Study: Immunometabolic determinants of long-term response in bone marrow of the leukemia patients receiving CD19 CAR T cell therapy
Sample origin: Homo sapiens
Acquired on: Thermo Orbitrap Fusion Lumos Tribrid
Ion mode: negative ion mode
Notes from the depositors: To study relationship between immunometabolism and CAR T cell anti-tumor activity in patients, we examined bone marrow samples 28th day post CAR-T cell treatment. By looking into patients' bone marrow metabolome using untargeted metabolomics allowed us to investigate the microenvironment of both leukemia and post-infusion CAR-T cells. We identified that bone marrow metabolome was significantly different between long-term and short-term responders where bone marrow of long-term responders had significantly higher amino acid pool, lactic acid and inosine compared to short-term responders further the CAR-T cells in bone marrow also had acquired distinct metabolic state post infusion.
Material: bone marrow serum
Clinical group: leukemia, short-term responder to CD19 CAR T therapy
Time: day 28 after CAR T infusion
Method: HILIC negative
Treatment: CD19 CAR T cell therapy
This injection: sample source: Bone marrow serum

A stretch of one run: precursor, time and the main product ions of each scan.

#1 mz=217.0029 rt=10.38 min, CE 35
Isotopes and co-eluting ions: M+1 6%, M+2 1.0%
x:59.0134; height:100
x:60.0168; height:62
x:175.9957; height:5

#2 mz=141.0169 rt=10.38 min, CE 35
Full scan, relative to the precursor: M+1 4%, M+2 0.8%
x:59.0134; height:100

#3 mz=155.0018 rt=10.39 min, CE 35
x:59.0134; height:100

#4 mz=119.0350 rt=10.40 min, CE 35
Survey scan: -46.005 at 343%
x:59.0134; height:100

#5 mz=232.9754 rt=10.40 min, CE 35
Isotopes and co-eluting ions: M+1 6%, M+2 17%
x:59.0134; height:100
x:60.0168; height:30

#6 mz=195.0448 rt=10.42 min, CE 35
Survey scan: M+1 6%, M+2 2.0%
x:59.0134; height:41
x:60.0530; height:16
x:68.9954; height:100
x:87.0416; height:14
x:88.0146; height:30
x:88.0478; height:40
x:89.0209; height:73
x:89.0541; height:16
x:90.0272; height:14
x:101.0016; height:19
x:112.0145; height:26
x:112.9851; height:22
x:113.0208; height:67
x:114.0270; height:52

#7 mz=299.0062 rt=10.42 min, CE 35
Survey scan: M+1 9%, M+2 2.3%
x:59.0134; height:100
x:68.9954; height:3
x:89.0209; height:6
x:129.0005; height:4
x:174.9918; height:23
x:217.0022; height:30

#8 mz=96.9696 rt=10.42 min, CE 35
x:76.9696; height:3
x:78.9586; height:100
x:96.9691; height:6

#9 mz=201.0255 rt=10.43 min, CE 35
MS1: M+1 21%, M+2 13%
x:59.0134; height:100

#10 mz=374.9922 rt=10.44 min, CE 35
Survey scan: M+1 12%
x:59.0134; height:77
x:78.9585; height:5
x:174.9917; height:42
x:201.0246; height:7
x:210.9094; height:6
x:217.0021; height:100

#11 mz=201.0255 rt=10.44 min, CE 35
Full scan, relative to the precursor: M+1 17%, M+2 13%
x:59.0134; height:100
x:60.0168; height:11
x:99.9256; height:5

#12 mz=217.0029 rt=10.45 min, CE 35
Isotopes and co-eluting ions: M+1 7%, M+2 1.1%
x:59.0134; height:100
x:174.9917; height:5
